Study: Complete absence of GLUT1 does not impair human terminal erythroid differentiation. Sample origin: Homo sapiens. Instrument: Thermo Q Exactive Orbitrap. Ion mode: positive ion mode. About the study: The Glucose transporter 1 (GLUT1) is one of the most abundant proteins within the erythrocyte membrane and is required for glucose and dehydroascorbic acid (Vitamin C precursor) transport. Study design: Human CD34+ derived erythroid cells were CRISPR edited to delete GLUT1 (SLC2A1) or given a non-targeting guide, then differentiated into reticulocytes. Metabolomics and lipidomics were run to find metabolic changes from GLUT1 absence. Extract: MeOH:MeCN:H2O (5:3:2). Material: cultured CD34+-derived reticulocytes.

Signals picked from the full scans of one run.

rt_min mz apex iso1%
4.13 404.8158 2.8e4 -
4.13 175.4801 2.4e4 -
4.14 147.9450 1.9e4 -
4.14 148.0184 1.9e4 -
4.14 171.9928 2.6e5 -
4.14 145.9296 9.6e4 -
4.14 251.9286 5.1e4 -
4.14 267.9006 4.3e4 -
4.14 124.9674 2.5e4 -
4.14 296.8594 2.3e4 -
4.14 129.9541 2.3e4 -
4.14 267.8312 2.1e4 -
4.14 283.2628 2.1e4 -
4.14 703.2128 1.8e4 -
4.15 156.9659 1.5e5 -
4.15 70.9587 4.3e4 -
4.15 236.9384 9.3e4 -
4.15 208.9436 5.8e4 -
4.15 163.9980 2.1e4 -
4.15 213.8887 2.0e4 -
4.16 172.9771 1.2e5 -
4.16 100.0636 8.7e4 -
4.16 85.0404 5.6e4 -
4.17 100.9575 4.2e4 -
4.17 191.9346 2.5e4 -
4.17 131.9509 2.3e4 -
4.18 69.4960 8.3e4 -
4.18 204.0867 2.1e4 -
4.18 151.9407 2.1e4 -
4.18 232.9799 2.0e4 -
4.18 117.9351 1.1e5 -
4.18 128.9708 7.1e4 -
4.18 124.9677 1.8e4 -
4.18 97.9919 1.8e4 -
4.19 159.9618 6.2e4 -
4.19 92.0070 3.8e4 -
4.19 295.1104 1.9e4 -
4.19 606.9190 1.6e4 -
4.20 72.0691 5.2e4 -
4.21 69.4961 4.2e4 -
4.21 170.9730 2.1e4 -
4.22 87.5062 8.3e4 -
4.22 91.0282 1.8e4 -
4.23 78.9997 1.5e5 -
4.23 267.1567 2.3e4 -
4.23 210.9326 2.0e4 -
4.23 195.9304 1.8e4 -
4.23 126.0551 1.7e4 -
4.23 608.0882 1.5e4 -
4.23 68.4905 1.4e4 -
4.24 108.5179 3.7e4 -
4.24 234.9331 1.4e4 -
4.24 163.9980 1.2e4 -
4.25 114.0552 1.6e4 -
4.25 593.1565 1.2e4 -
4.25 217.9564 1.8e4 -
4.25 138.9644 1.5e4 -
4.26 313.9051 1.5e4 -
4.27 118.0501 1.8e4 -
4.28 70.5151 1.7e4 -
4.28 116.9520 1.3e4 -
4.28 629.1944 1.1e4 -
4.29 226.0522 1.6e4 -
4.29 127.4721 1.5e4 -
4.29 172.1525 1.4e4 -
4.29 114.9484 1.3e4 -
4.29 156.9747 1.2e4 -
4.30 87.5063 7.4e4 -
4.30 91.0281 1.4e4 -
4.30 90.0014 1.3e4 -
4.31 138.9721 1.7e4 -
4.31 293.1744 1.5e4 -
4.31 173.9846 1.3e4 -
4.32 212.9568 1.4e4 -
4.32 322.0764 1.3e4 -
4.33 195.9120 1.9e4 -
4.33 274.9014 1.4e4 -
4.35 78.9997 7.3e4 -
4.36 192.9794 1.2e4 -
4.37 151.0754 9.7e3 -
4.38 153.9483 1.4e4 -
4.38 140.9662 1.2e4 -
4.39 88.5038 1.1e4 -
4.40 149.9527 3.3e4 -
4.40 151.9496 1.8e4 -
4.40 141.9354 1.1e4 -
4.41 119.0817 1.5e4 -
4.41 140.9854 1.1e4 -
4.41 177.9557 1.1e4 -
4.41 79.5203 1.2e4 -
4.41 111.0444 9.2e3 -
4.43 91.0281 1.1e4 -
4.44 132.1020 1.3e4 -
4.44 197.0595 1.1e4 -
4.44 132.9769 1.0e4 -
4.44 429.0882 1.1e4 -
4.44 84.9383 1.0e4 -
4.44 215.9115 1.0e4 -
4.44 295.8702 1.0e4 -
4.44 405.0088 9.8e3 -
4.44 108.9142 8.9e3 -
4.45 87.5063 4.5e4 -
4.45 99.5316 1.1e4 -
4.46 89.0715 1.0e4 -
4.47 149.9611 1.1e4 -
4.47 201.9717 1.1e4 -
4.48 133.1013 9.7e3 -
4.49 154.0972 9.2e3 -
4.50 129.1387 9.2e3 -
4.50 82.0658 9.1e3 -
4.51 629.1950 9.7e3 -
4.52 72.0287 1.2e4 -
4.52 163.0752 9.9e3 -
4.52 146.0810 8.1e3 -
4.52 156.9746 1.0e4 -
4.53 70.9426 1.1e4 -
4.53 102.5090 1.1e4 -
4.53 111.0444 8.6e3 -
4.54 192.9794 1.0e4 -
4.54 213.1595 9.2e3 -
4.54 229.1796 8.9e3 -
4.55 87.5063 4.0e4 -
4.55 759.2207 9.3e3 -
4.55 226.0522 8.4e3 -
4.56 170.9609 9.8e3 -
4.57 71.5303 1.2e4 -
4.57 269.2107 9.4e3 -
4.59 289.2007 1.1e4 -
4.59 119.9752 9.4e3 -
4.60 78.5011 1.3e4 -
4.60 372.5443 1.1e4 -
4.60 555.1760 1.1e4 -
4.60 114.9484 9.6e3 -
4.61 179.1067 9.0e3 -
4.63 87.5063 3.5e4 -
4.63 122.0603 9.0e3 -
4.63 596.1359 8.6e3 -
4.64 115.9643 1.6e5 -
4.64 101.0117 9.0e3 -
4.64 88.1127 9.0e3 -
4.64 141.9354 6.9e3 -
4.65 97.0289 9.8e3 -
4.65 152.4772 8.1e3 -
4.66 111.1172 9.5e3 -
4.66 197.1535 8.5e3 -
4.66 166.9429 8.1e3 -
4.67 97.0100 1.3e4 -
4.67 156.9745 9.1e3 -
4.67 110.1048 9.1e3 -
4.67 137.0595 8.1e3 -
4.69 152.0705 8.2e3 -
4.70 372.5445 1.1e4 -
4.70 668.1759 9.1e3 -
4.70 115.0392 7.6e3 -
4.71 217.9594 9.6e3 -
4.71 151.1480 9.5e3 -
4.71 213.1483 8.5e3 -
4.71 508.1882 7.8e3 -
4.71 172.1695 7.3e3 -
4.72 163.0752 9.8e3 -
4.72 538.1628 9.6e3 -
4.72 289.2007 8.8e3 -
4.73 225.0155 8.8e3 -
4.74 141.1271 1.3e4 -
4.74 79.0550 9.0e3 -
4.74 154.0972 7.4e3 -
4.75 115.9643 1.6e5 -
4.75 78.5011 1.1e4 -
4.75 183.1378 9.5e3 -
4.75 135.0806 8.5e3 -
4.75 198.0007 8.1e3 -
4.76 90.0090 3.1e4 -
4.76 684.2021 9.3e3 -
4.76 254.0834 8.5e3 -
4.79 96.0449 9.9e3 -
4.79 112.0066 9.6e3 -
4.80 117.0912 8.7e3 -
4.81 140.9854 8.6e3 -
4.81 269.2472 8.0e3 -
4.81 115.9644 1.4e5 -
4.81 629.1944 1.1e4 -
4.81 704.2107 8.7e3 -
4.81 307.2116 8.6e3 -
4.81 74.0690 8.3e3 -
4.81 115.0392 8.2e3 -
4.81 434.1692 8.0e3 -
4.82 70.5151 1.0e4 -
4.82 606.9191 8.2e3 -
4.83 83.0395 1.1e4 -
4.83 91.0281 8.2e3 -
4.83 119.0857 8.0e3 -
4.83 225.0156 7.6e3 -
4.85 153.9484 9.8e3 -
4.85 304.8912 9.2e3 -
4.85 113.0349 7.5e3 -
4.85 193.9890 7.5e3 -
4.86 129.9532 1.1e4 -
4.87 172.1695 7.2e3 -
4.87 555.1757 9.2e3 -
4.87 129.0532 8.4e3 -
4.91 226.9543 9.9e3 -
4.91 186.1851 8.1e3 -
4.91 152.0705 8.0e3 -
4.91 122.0603 7.3e3 -
4.92 96.0449 9.0e3 -
4.93 129.9527 8.6e3 -
4.96 137.0596 7.7e3 -
